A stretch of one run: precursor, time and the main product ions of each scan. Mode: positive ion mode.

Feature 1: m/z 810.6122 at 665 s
184.0761 999
810.6106 612
86.0983 398
125.0018 246
60.0825 89
71.0747 44
98.9860 31
104.1090 25
185.0800 19
56.0511 10

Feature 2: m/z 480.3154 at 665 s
480.3148 999
339.2939 304
462.3040 242
62.0618 162
69.0716 97
55.0559 75
95.0874 74
83.0874 69
81.0717 64
308.2988 49
67.0559 47
97.1030 41
57.0715 31
109.1030 31
98.9862 26
155.0126 25
121.1031 23
135.1189 21

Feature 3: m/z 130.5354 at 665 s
97.0095 999
84.0826 689
84.0462 631
120.0255 372
85.0086 321
108.0247 197
67.9365 94
78.9989 77
56.0511 77
71.9309 66
93.0384 53
125.9632 50
88.0060 44
118.9449 44
70.0668 42
89.9414 42
85.0861 41
85.0493 39

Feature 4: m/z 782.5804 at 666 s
184.0761 999
782.5800 611
86.0983 395
125.0018 244
60.0825 87
71.0747 36
98.9861 32
104.1089 24

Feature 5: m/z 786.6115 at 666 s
184.0761 999
786.6089 577
86.0983 386
125.0018 246
60.0825 93
71.0747 40
98.9860 32
185.0796 30
104.1089 29
87.1016 12
186.0807 10

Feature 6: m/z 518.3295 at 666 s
518.3293 999
104.1089 542
459.2542 181
146.9839 141
86.0983 136
313.2777 84
57.0716 33
60.0825 31
71.0873 27
71.0747 27
85.1030 20
95.0873 15
81.0717 13
109.1030 12
83.0873 10
55.0559 9
415.2283 9
56.0512 7

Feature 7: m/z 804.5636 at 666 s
804.5629 999
86.0983 324
146.9839 232
184.0761 204
71.0747 63
125.0019 58
57.0715 49
91.0561 47
95.0876 45
81.0717 40
67.0560 39
621.4950 32
79.0561 31
71.0872 31
93.0716 24
105.0719 23
313.2782 21
104.1089 21

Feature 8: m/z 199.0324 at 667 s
125.0046 999
158.0052 441
176.0160 372
106.9939 371
97.0095 232
74.0982 222
148.0206 145
128.9528 131
146.9634 115
55.9360 99
78.9988 83
100.0776 72
158.9638 67
130.0100 66
135.9473 62
199.0323 36
153.9581 35
169.9798 35

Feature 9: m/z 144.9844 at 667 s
121.9682 999
99.0460 267
62.9308 243
144.9842 193
127.0410 78
71.0509 70
103.9573 41
93.0386 23
85.0303 20
53.0403 18
81.0356 16
57.0351 14

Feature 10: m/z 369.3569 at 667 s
369.3567 999
147.1189 199
81.0717 176
95.0874 170
109.1031 159
161.1349 138
135.1189 134
105.0718 86
93.0717 78
107.0874 77
69.0716 76
83.0874 73
121.1031 73
67.0560 72
119.0874 65
175.1510 61
133.1031 56
123.1189 55

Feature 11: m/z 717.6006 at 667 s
184.0761 999
717.5902 416
86.0983 370
125.0018 223
60.0825 80
71.0747 36
104.1090 35
98.9861 28
576.5169 21

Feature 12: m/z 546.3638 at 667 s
546.3627 999
184.0760 802
104.1089 567
86.0983 371
125.0019 215
60.0825 132
71.0747 38
67.0562 31
98.9860 23
528.3491 20
95.0874 15
81.0716 15
79.0559 14
93.0717 12
58.0667 11
55.0558 9

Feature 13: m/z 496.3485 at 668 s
496.3467 999
184.0761 740
104.1089 655
86.0983 378
125.0018 182
60.0825 140
71.0748 41
57.0716 33
478.3352 27
313.2786 21
98.9861 18
71.0873 18
85.1031 11
58.0669 11
56.0511 9

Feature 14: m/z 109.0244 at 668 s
86.0082 999
87.0059 414
95.0135 140
98.0152 129
77.0028 72
109.0244 62
96.0111 49
78.0006 39
74.9992 34
67.0560 31
84.0049 26
70.9435 25
71.9420 21
89.0102 20
65.9940 18
81.0719 15
72.9389 12
96.9474 12

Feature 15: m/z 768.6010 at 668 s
184.0761 999
768.5939 615
86.0983 408
125.0019 250
60.0825 82
627.5438 73
71.0748 44
104.1090 39
57.0715 38
98.9861 31
71.0873 30
91.0562 29
67.0560 29
81.0717 26
95.0872 23
105.0718 19
79.0560 17
85.1030 16

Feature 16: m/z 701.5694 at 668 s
184.0760 999
701.5688 567
86.0983 372
125.0018 245
60.0825 85
104.1088 38
71.0748 35
98.9861 30

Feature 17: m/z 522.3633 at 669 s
184.0760 999
522.3627 735
86.0983 373
125.0018 220
104.1089 189
60.0825 97
71.0747 30
98.9860 21
504.3507 14
69.0716 10

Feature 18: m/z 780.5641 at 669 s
780.5635 999
184.0761 976
86.0983 500
125.0019 239
146.9839 138
60.0825 79
71.0748 66
81.0717 39
95.0875 39
98.9861 35
67.0560 35
104.1091 33
57.0715 27
71.0873 20
69.0716 15
93.0718 13
83.0873 12
56.0511 12

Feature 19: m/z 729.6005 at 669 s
184.0761 999
729.6006 598
86.0983 358
125.0019 229
60.0825 79
104.1090 33
71.0748 33
98.9860 24

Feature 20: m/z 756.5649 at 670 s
184.0760 999
756.5632 604
86.0983 396
125.0018 250
60.0825 88
71.0747 36
104.1089 29
98.9860 29

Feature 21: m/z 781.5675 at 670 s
184.0760 999
781.5630 900
86.0983 479
125.0018 254
146.9839 134
60.0825 109
185.0796 96
71.0747 63
104.1089 45
87.1015 42
81.0717 36
98.9861 34
67.0560 33
95.0875 29
57.0715 22
56.0512 16
71.0875 14
69.0717 12

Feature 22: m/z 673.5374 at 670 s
184.0761 999
673.5373 521
86.0983 349
125.0019 235
60.0825 85
104.1089 45
71.0747 31
98.9861 26

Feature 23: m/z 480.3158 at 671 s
480.3151 999
339.2941 353
462.3044 230
62.0617 140
69.0717 87
55.0559 70
83.0873 58
95.0874 53
81.0718 51
308.2986 49
67.0559 43
97.1032 38
57.0714 34
109.1028 26
93.0719 23
98.9860 22
155.0124 20
57.0350 19

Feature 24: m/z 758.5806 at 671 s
184.0761 999
758.5793 617
86.0983 365
125.0018 234
60.0825 83
71.0747 34
98.9861 26
104.1089 24

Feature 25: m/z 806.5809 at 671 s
184.0761 999
806.5802 584
86.0983 389
125.0019 242
60.0825 83
71.0747 44
98.9861 31
104.1089 25

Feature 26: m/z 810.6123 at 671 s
184.0761 999
810.6110 646
86.0983 401
125.0019 260
60.0825 87
71.0747 38
104.1088 31
98.9861 30
185.0798 21

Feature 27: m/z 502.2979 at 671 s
502.2957 999
459.2548 200
339.2938 177
120.9681 90
441.2434 73
195.0057 58
86.0982 52
69.0718 37
264.2723 36
95.0876 36
67.0560 34
81.0719 33
55.0559 30
379.2870 27
83.0873 22
176.9944 21
93.0715 16
361.2761 16

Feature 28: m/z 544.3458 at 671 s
544.3452 999
104.1090 590
86.0983 180
485.2704 180
146.9839 155
339.2943 64
184.0760 62
60.0825 41
69.0717 31
71.0748 30
95.0875 26
83.0874 21
55.0559 19
67.0561 18
81.0716 16
125.0017 14
109.1030 13
97.1031 12

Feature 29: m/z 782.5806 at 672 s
184.0761 999
782.5800 625
86.0983 405
125.0019 249
60.0825 88
71.0747 48
98.9861 32
104.1089 23
56.0512 10

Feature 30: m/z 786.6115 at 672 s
184.0761 999
786.6092 610
86.0983 381
125.0019 246
60.0825 82
71.0747 39
98.9862 32
185.0795 32
104.1090 29
87.1014 12
186.0804 11

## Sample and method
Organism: Homo sapiens
Study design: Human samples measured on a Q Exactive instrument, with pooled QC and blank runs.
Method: Q Exactive
Study: data grenoble-08-06-2020-blabla
Repository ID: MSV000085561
